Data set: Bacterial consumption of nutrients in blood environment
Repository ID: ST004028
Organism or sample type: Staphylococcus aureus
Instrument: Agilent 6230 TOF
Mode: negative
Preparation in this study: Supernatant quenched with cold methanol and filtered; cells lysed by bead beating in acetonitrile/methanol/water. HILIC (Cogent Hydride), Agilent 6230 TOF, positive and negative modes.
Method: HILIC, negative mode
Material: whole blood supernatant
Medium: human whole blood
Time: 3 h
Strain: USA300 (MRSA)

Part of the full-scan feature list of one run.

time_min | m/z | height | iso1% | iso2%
2.80 | 559.877 | 1.3e4 | - | -
2.80 | 657.859 | 1.1e4 | - | -
2.80 | 363.111 | 1.0e4 | - | -
2.80 | 397.128 | 1.0e4 | - | -
2.80 | 497.046 | 9.9e3 | - | -
2.80 | 542.155 | 9.4e3 | - | -
2.80 | 479.192 | 7.7e3 | - | -
2.80 | 533.209 | 7.5e3 | - | -
2.80 | 178.936 | 6.3e3 | - | -
2.82 | 473.115 | 1.5e4 | - | -
2.82 | 657.020 | 1.2e4 | - | -
2.82 | 519.190 | 8.0e3 | - | -
2.82 | 756.350 | 7.8e3 | - | -
2.82 | 480.155 | 7.7e3 | - | -
2.82 | 575.254 | 7.3e3 | - | -
2.82 | 498.107 | 6.8e3 | - | -
2.82 | 126.988 | 6.7e3 | - | -
2.82 | 776.981 | 6.7e3 | - | -
2.82 | 787.520 | 6.5e3 | - | -
2.83 | 655.298 | 2.0e4 | - | -
2.83 | 390.870 | 1.6e4 | - | -
2.83 | 455.112 | 1.2e4 | - | -
2.83 | 485.142 | 1.2e4 | - | -
2.83 | 515.162 | 1.1e4 | - | -
2.83 | 254.990 | 1.1e4 | - | -
2.83 | 268.985 | 8.8e3 | - | -
2.83 | 770.364 | 6.3e3 | - | -
2.83 | 529.113 | 6.2e3 | - | -
2.85 | 412.881 | 3.4e4 | - | -
2.85 | 314.904 | 2.5e4 | - | -
2.85 | 597.161 | 1.9e4 | 26 | -
2.85 | 532.839 | 1.8e4 | - | -
2.85 | 483.166 | 1.1e4 | - | -
2.85 | 630.817 | 1.0e4 | - | -
2.85 | 173.991 | 9.6e3 | - | -
2.85 | 272.921 | 7.9e3 | - | -
2.85 | 268.981 | 7.1e3 | - | -
2.85 | 431.206 | 7.0e3 | - | -
2.85 | 445.219 | 6.3e3 | - | -
2.87 | 133.940 | 2.2e4 | - | -
2.87 | 160.969 | 1.5e4 | - | -
2.87 | 510.859 | 8.8e3 | - | -
2.87 | 439.232 | 7.8e3 | - | -
2.87 | 248.037 | 7.0e3 | - | -
2.87 | 293.174 | 7.0e3 | - | -
2.88 | 499.172 | 1.9e4 | 36 | -
2.88 | 622.242 | 1.7e4 | - | -
2.88 | 434.863 | 1.5e4 | - | -
2.88 | 176.841 | 1.3e4 | - | -
2.88 | 652.798 | 1.1e4 | - | -
2.88 | 534.254 | 1.1e4 | - | -
2.88 | 436.280 | 1.0e4 | - | -
2.88 | 362.948 | 6.8e3 | - | -
2.88 | 431.126 | 6.5e3 | - | -
2.90 | 621.229 | 3.5e4 | - | -
2.90 | 524.265 | 2.2e4 | - | -
2.90 | 107.992 | 2.1e4 | - | -
2.90 | 195.042 | 1.4e4 | - | -
2.90 | 378.239 | 1.2e4 | - | -
2.90 | 741.188 | 9.0e3 | - | -
2.90 | 835.430 | 8.1e3 | - | -
2.90 | 670.313 | 7.8e3 | - | -
2.90 | 445.119 | 6.8e3 | - | -
2.90 | 849.438 | 6.4e3 | - | -
2.90 | 236.091 | 6.3e3 | - | -
2.92 | 135.026 | 2.4e4 | - | -
2.92 | 839.164 | 9.7e3 | - | -
2.92 | 265.037 | 9.2e3 | - | -
2.92 | 252.055 | 8.2e3 | - | -
2.92 | 161.001 | 7.6e3 | - | -
2.92 | 615.289 | 7.3e3 | - | -
2.92 | 313.053 | 6.8e3 | - | -
2.93 | 250.058 | 1.9e4 | - | -
2.93 | 312.058 | 1.3e4 | - | -
2.93 | 587.247 | 1.1e4 | 46 | -
2.93 | 455.116 | 8.8e3 | - | -
2.93 | 573.228 | 8.3e3 | - | -
2.93 | 656.301 | 8.2e3 | - | -
2.93 | 643.215 | 7.9e3 | - | -
2.93 | 600.269 | 7.8e3 | - | -
2.93 | 174.836 | 6.9e3 | - | -
2.95 | 469.133 | 1.4e4 | - | -
2.95 | 173.007 | 1.2e4 | - | -
2.95 | 166.015 | 8.2e3 | - | -
2.95 | 219.050 | 7.7e3 | - | -
2.95 | 419.126 | 6.6e3 | - | -
2.97 | 480.307 | 3.6e4 | 27 | -
2.97 | 578.285 | 2.5e4 | 36 | -
2.97 | 500.276 | 2.4e4 | 40 | -
2.97 | 598.253 | 2.1e4 | 39 | -
2.97 | 277.068 | 2.1e4 | - | -
2.97 | 669.312 | 2.0e4 | - | -
2.97 | 193.025 | 1.4e4 | - | -
2.97 | 245.043 | 1.4e4 | - | -
2.97 | 553.267 | 1.3e4 | 49 | -
2.97 | 540.268 | 1.3e4 | - | -
2.97 | 551.083 | 1.3e4 | - | -
2.97 | 683.326 | 1.1e4 | - | -
2.97 | 526.262 | 1.1e4 | - | -
2.97 | 554.821 | 1.0e4 | - | -
2.97 | 311.052 | 9.5e3 | - | -
2.97 | 373.057 | 9.2e3 | - | -
2.97 | 573.088 | 8.5e3 | - | -
2.97 | 167.013 | 7.3e3 | - | -
2.97 | 314.167 | 7.0e3 | - | -
2.97 | 525.254 | 6.5e3 | - | -
2.98 | 681.316 | 2.8e4 | 45 | -
2.98 | 401.128 | 1.9e4 | - | -
2.98 | 178.840 | 1.7e4 | - | -
2.98 | 567.284 | 9.0e3 | - | -
2.98 | 339.088 | 8.6e3 | - | -
2.98 | 201.035 | 8.1e3 | - | -
2.98 | 665.319 | 7.1e3 | - | -
2.98 | 674.781 | 6.2e3 | - | -
2.98 | 178.903 | 6.2e3 | - | -
3.00 | 311.047 | 1.1e4 | - | -
3.00 | 353.208 | 7.6e3 | - | -
3.00 | 248.041 | 7.2e3 | - | -
3.00 | 236.087 | 7.1e3 | - | -
3.00 | 304.087 | 7.0e3 | - | -
3.00 | 263.055 | 6.5e3 | - | -
3.02 | 478.291 | 3.8e4 | 32 | -
3.02 | 576.268 | 2.7e4 | 40 | -
3.02 | 539.255 | 1.1e4 | - | -
3.02 | 847.694 | 9.5e3 | - | -
3.02 | 454.110 | 8.4e3 | - | -
3.02 | 493.223 | 7.4e3 | - | -
3.02 | 323.162 | 7.2e3 | - | -
3.02 | 1013.657 | 7.1e3 | - | -
3.02 | 502.157 | 7.1e3 | - | -
3.02 | 696.228 | 6.8e3 | - | -
3.02 | 875.725 | 6.5e3 | - | -
3.02 | 295.103 | 6.3e3 | - | -
3.03 | 417.075 | 2.2e4 | - | -
3.03 | 505.243 | 1.6e4 | - | -
3.03 | 336.886 | 1.3e4 | - | -
3.03 | 179.053 | 1.3e4 | - | -
3.03 | 237.075 | 1.1e4 | - | -
3.03 | 218.964 | 7.8e3 | - | -
3.03 | 253.036 | 7.2e3 | - | -
3.03 | 536.243 | 6.3e3 | - | -
3.05 | 1025.667 | 1.5e4 | - | -
3.05 | 111.862 | 8.8e3 | - | -
3.07 | 861.708 | 1.0e4 | 64 | -
3.07 | 400.912 | 6.7e3 | - | -
3.08 | 574.253 | 3.6e4 | 28 | -
3.08 | 491.231 | 2.1e4 | 34 | -
3.08 | 1011.653 | 2.0e4 | 68 | -
3.08 | 252.908 | 1.2e4 | - | -
3.08 | 596.239 | 9.9e3 | - | -
3.08 | 997.640 | 8.5e3 | - | -
3.08 | 204.984 | 8.3e3 | - | -
3.08 | 175.028 | 8.3e3 | - | -
3.08 | 694.215 | 8.1e3 | - | -
3.08 | 483.162 | 7.3e3 | - | -
3.08 | 471.133 | 6.5e3 | - | -
3.10 | 63.992 | 3.4e4 | - | -
3.10 | 154.966 | 1.7e4 | - | -
3.10 | 195.043 | 1.7e4 | - | -
3.10 | 984.995 | 1.3e4 | - | -
3.10 | 404.111 | 1.3e4 | - | -
3.10 | 1026.670 | 1.1e4 | 59 | -
3.10 | 180.838 | 9.1e3 | - | -
3.10 | 351.064 | 7.1e3 | - | -
3.12 | 550.253 | 1.9e4 | 32 | -
3.12 | 456.844 | 9.5e3 | - | -
3.12 | 309.152 | 8.6e3 | - | -
3.12 | 240.009 | 8.2e3 | - | -
3.12 | 180.032 | 6.9e3 | - | -
3.12 | 572.241 | 6.6e3 | - | -
3.13 | 452.277 | 3.4e4 | 27 | -
3.13 | 165.020 | 2.6e4 | - | -
3.13 | 154.925 | 2.5e4 | - | -
3.13 | 293.060 | 1.3e4 | - | -
3.13 | 201.801 | 1.2e4 | - | -
3.13 | 235.089 | 1.1e4 | - | -
3.13 | 235.971 | 9.5e3 | - | -
3.13 | 167.018 | 8.4e3 | - | -
3.13 | 301.060 | 8.3e3 | - | -
3.13 | 161.912 | 7.7e3 | - | -
3.13 | 576.804 | 7.6e3 | - | -
3.13 | 240.004 | 7.3e3 | - | -
3.15 | 171.006 | 1.3e4 | - | -
3.17 | 411.150 | 1.0e4 | - | -
3.17 | 248.040 | 8.8e3 | - | -
3.17 | 431.129 | 8.6e3 | - | -
3.18 | 264.939 | 1.2e4 | - | -
3.18 | 151.873 | 8.2e3 | - | -
3.18 | 204.034 | 7.0e3 | - | -
3.20 | 145.008 | 3.2e4 | - | -
3.20 | 169.833 | 1.7e4 | - | -
3.20 | 239.945 | 1.4e4 | - | -
3.20 | 394.844 | 9.4e3 | - | -
3.20 | 190.019 | 6.9e3 | - | -
3.20 | 298.077 | 6.2e3 | - | -
3.22 | 62.987 | 2.6e4 | - | -
3.22 | 270.919 | 9.6e3 | - | -
3.22 | 588.110 | 9.3e3 | - | -
3.22 | 138.883 | 9.0e3 | - | -
3.23 | 157.862 | 1.9e4 | - | -
3.23 | 212.013 | 1.1e4 | - | -
3.23 | 174.956 | 1.0e4 | - | -
3.23 | 214.011 | 8.7e3 | - | -
3.23 | 193.814 | 7.2e3 | - | -
3.25 | 133.941 | 2.3e4 | - | -
3.25 | 237.077 | 1.3e4 | - | -
3.25 | 311.050 | 1.2e4 | - | -
3.25 | 164.007 | 8.7e3 | - | -
3.25 | 236.090 | 8.1e3 | - | -
3.25 | 174.834 | 7.9e3 | - | -
3.25 | 317.026 | 7.7e3 | - | -
3.25 | 480.154 | 7.4e3 | - | -
3.25 | 397.147 | 6.9e3 | - | -
3.25 | 247.041 | 6.4e3 | - | -
3.27 | 378.239 | 2.0e4 | - | -
3.27 | 404.105 | 1.7e4 | - | -
3.27 | 173.007 | 1.1e4 | - | -
3.27 | 643.211 | 9.4e3 | - | -
3.27 | 219.053 | 8.4e3 | - | -
3.27 | 272.913 | 7.9e3 | - | -
3.27 | 284.045 | 6.3e3 | - | -
3.28 | 200.096 | 1.9e4 | - | -
3.28 | 157.008 | 1.6e4 | - | -
3.28 | 476.218 | 1.4e4 | - | -
3.28 | 1037.990 | 1.0e4 | - | -
3.28 | 204.985 | 9.2e3 | - | -
3.28 | 581.209 | 8.1e3 | - | -
3.28 | 230.009 | 6.9e3 | - | -
3.28 | 265.044 | 6.6e3 | - | -
3.30 | 339.098 | 1.4e4 | - | -
3.30 | 311.054 | 1.2e4 | - | -
3.30 | 524.325 | 1.1e4 | - | -
3.30 | 270.916 | 9.8e3 | - | -
3.30 | 139.013 | 8.5e3 | - | -
3.30 | 173.996 | 7.9e3 | - | -
3.30 | 414.214 | 7.5e3 | - | -
3.30 | 283.133 | 7.0e3 | - | -
3.30 | 271.063 | 6.9e3 | - | -
3.32 | 202.093 | 1.3e4 | - | -
3.32 | 252.907 | 1.2e4 | - | -
3.32 | 204.980 | 9.0e3 | - | -
3.32 | 445.126 | 7.7e3 | - | -
3.33 | 235.079 | 1.4e4 | - | -
3.33 | 202.012 | 7.3e3 | - | -
3.33 | 298.083 | 6.2e3 | - | -
3.35 | 156.864 | 1.2e4 | - | -
3.35 | 218.965 | 8.1e3 | - | -
3.35 | 379.150 | 8.0e3 | - | -
3.37 | 379.086 | 2.2e4 | - | -
3.37 | 277.070 | 2.0e4 | - | -
3.37 | 304.089 | 1.9e4 | - | -
3.37 | 293.066 | 1.5e4 | - | -
3.37 | 171.831 | 1.1e4 | - | -
3.37 | 378.091 | 9.3e3 | - | -
3.37 | 72.943 | 8.1e3 | - | -
3.37 | 320.087 | 7.9e3 | - | -
3.37 | 422.132 | 7.7e3 | - | -
3.37 | 389.124 | 7.4e3 | - | -
3.37 | 399.944 | 7.4e3 | - | -
3.37 | 499.307 | 7.3e3 | - | -
3.37 | 376.223 | 6.8e3 | - | -
3.37 | 203.041 | 6.6e3 | - | -
3.37 | 439.164 | 6.1e3 | - | -
3.38 | 221.901 | 1.7e4 | - | -
3.38 | 168.986 | 1.0e4 | - | -
3.38 | 469.124 | 1.0e4 | - | -
3.38 | 301.069 | 9.8e3 | - | -
3.38 | 175.035 | 7.7e3 | - | -
3.38 | 455.110 | 7.5e3 | - | -
3.40 | 453.103 | 2.0e4 | - | -
3.40 | 154.868 | 1.8e4 | - | -
3.40 | 235.091 | 1.2e4 | - | -
3.40 | 156.922 | 8.8e3 | - | -
3.40 | 445.133 | 8.3e3 | - | -
3.42 | 144.033 | 2.2e4 | - | -
3.42 | 235.963 | 1.8e4 | - | -
3.42 | 420.130 | 1.6e4 | - | -
3.42 | 279.070 | 9.8e3 | - | -
3.42 | 380.254 | 9.4e3 | - | -
3.42 | 138.883 | 9.2e3 | - | -
3.42 | 183.028 | 8.9e3 | - | -
3.42 | 511.064 | 8.8e3 | - | -
3.42 | 394.110 | 7.3e3 | - | -
3.42 | 384.150 | 6.6e3 | - | -
3.42 | 573.067 | 6.6e3 | - | -
3.42 | 181.946 | 6.4e3 | - | -
3.43 | 401.128 | 2.2e4 | - | -
3.43 | 70.946 | 1.3e4 | - | -
3.43 | 823.553 | 1.2e4 | 54 | -
3.43 | 72.993 | 7.0e3 | - | -
3.43 | 679.391 | 6.4e3 | - | -
3.45 | 259.814 | 9.6e3 | - | -
3.45 | 419.121 | 8.8e3 | - | -
3.45 | 238.951 | 8.3e3 | - | -
3.47 | 242.054 | 2.3e4 | - | -
3.47 | 573.494 | 1.4e4 | 44 | -
3.47 | 211.928 | 1.2e4 | - | -
3.47 | 975.605 | 6.3e3 | - | -
3.48 | 130.955 | 2.8e4 | - | -
3.50 | 171.055 | 2.7e4 | - | -
3.50 | 737.454 | 2.3e4 | 49 | 18
3.50 | 250.057 | 9.5e3 | - | -
3.50 | 1037.980 | 9.5e3 | - | -
3.50 | 275.071 | 8.6e3 | - | -
3.52 | 439.239 | 1.4e4 | - | -
3.52 | 100.003 | 1.0e4 | - | -
3.52 | 236.091 | 7.5e3 | - | -
3.53 | 762.472 | 3.4e4 | - | -
3.53 | 571.496 | 3.3e4 | 39 | -
3.53 | 235.960 | 2.1e4 | - | -
3.53 | 269.129 | 2.0e4 | - | -
3.53 | 240.098 | 1.6e4 | - | -
3.53 | 551.364 | 8.8e3 | 42 | 51
3.53 | 212.011 | 8.6e3 | - | -
3.55 | 257.817 | 1.5e4 | - | -
3.55 | 173.043 | 1.4e4 | - | -
3.55 | 311.051 | 1.3e4 | - | -
3.55 | 198.069 | 7.6e3 | - | -
3.55 | 97.966 | 7.4e3 | - | -
3.55 | 173.995 | 7.1e3 | - | -
3.55 | 216.034 | 6.7e3 | - | -
3.57 | 157.978 | 1.3e4 | - | -
3.57 | 238.947 | 9.0e3 | - | -
3.57 | 600.527 | 8.1e3 | - | -
3.57 | 183.028 | 7.8e3 | - | -
3.58 | 282.984 | 1.0e4 | - | -
3.58 | 220.961 | 8.2e3 | - | -
3.58 | 254.917 | 8.0e3 | - | -
3.58 | 223.899 | 7.1e3 | - | -
3.60 | 242.052 | 2.6e4 | - | -
3.60 | 763.475 | 2.1e4 | - | -
3.60 | 369.118 | 1.0e4 | - | -
3.60 | 161.041 | 8.2e3 | - | -
3.60 | 627.552 | 7.6e3 | - | -
3.60 | 466.258 | 7.1e3 | - | -
3.62 | 599.522 | 2.5e4 | - | -
3.63 | 328.185 | 1.3e4 | - | -
3.63 | 230.007 | 9.7e3 | - | -
3.65 | 116.929 | 3.7e4 | - | -
3.65 | 549.166 | 3.6e4 | - | -
3.65 | 566.157 | 1.0e4 | - | -
3.65 | 299.145 | 9.9e3 | - | -
3.65 | 343.885 | 8.7e3 | - | -
3.65 | 721.093 | 8.4e3 | - | -
3.65 | 175.035 | 7.5e3 | - | -
3.65 | 204.034 | 7.5e3 | - | -
3.65 | 197.995 | 6.9e3 | - | -
3.65 | 332.849 | 6.4e3 | - | -
3.65 | 202.015 | 6.1e3 | - | -
3.67 | 601.137 | 2.6e4 | 26 | -
3.67 | 597.097 | 1.2e4 | 35 | 77
3.67 | 138.887 | 1.0e4 | - | -
3.67 | 717.053 | 7.4e3 | - | -
3.68 | 230.011 | 1.3e4 | - | -
3.68 | 659.095 | 1.1e4 | - | -
3.68 | 617.153 | 1.1e4 | - | -
3.68 | 607.126 | 8.8e3 | - | -
3.68 | 284.967 | 6.7e3 | - | -
3.70 | 94.924 | 1.5e4 | - | -
3.70 | 550.174 | 1.0e4 | - | -
3.70 | 396.144 | 8.8e3 | - | -
3.72 | 764.479 | 7.4e3 | - | -
3.72 | 224.045 | 6.8e3 | - | -
3.72 | 163.964 | 6.2e3 | - | -
3.73 | 167.835 | 1.2e4 | - | -
3.73 | 176.039 | 1.1e4 | - | -
3.73 | 383.141 | 9.1e3 | - | -
3.75 | 195.036 | 8.6e3 | - | -
3.75 | 162.966 | 7.4e3 | - | -
3.75 | 400.917 | 7.0e3 | - | -
3.75 | 148.027 | 6.3e3 | - | -
3.77 | 598.515 | 3.6e4 | - | -
3.77 | 133.941 | 1.8e4 | - | -
3.77 | 172.834 | 1.3e4 | - | -
3.77 | 174.962 | 8.7e3 | - | -
3.77 | 222.910 | 6.4e3 | - | -
3.78 | 255.821 | 1.1e4 | - | -
3.78 | 267.117 | 1.0e4 | - | -
3.78 | 369.117 | 8.8e3 | - | -
3.80 | 626.546 | 1.4e4 | - | -
3.80 | 254.922 | 9.0e3 | - | -
3.82 | 238.935 | 1.5e4 | - | -
3.82 | 187.006 | 1.1e4 | - | -
3.82 | 268.902 | 9.9e3 | - | -
3.82 | 172.048 | 8.9e3 | - | -
3.82 | 168.836 | 8.7e3 | - | -
3.82 | 164.835 | 6.2e3 | - | -
3.83 | 170.832 | 1.4e4 | - | -
3.83 | 341.193 | 7.0e3 | - | -
3.83 | 183.024 | 6.7e3 | - | -
3.83 | 110.988 | 6.4e3 | - | -
3.83 | 392.820 | 6.1e3 | - | -
3.87 | 222.949 | 8.5e3 | - | -
3.88 | 216.922 | 2.6e4 | - | -
3.88 | 215.919 | 1.1e4 | - | -
3.88 | 174.965 | 1.0e4 | - | -
3.88 | 282.988 | 1.0e4 | - | -
3.88 | 379.155 | 8.4e3 | - | -
3.88 | 162.964 | 7.6e3 | - | -
3.88 | 374.877 | 6.3e3 | - | -
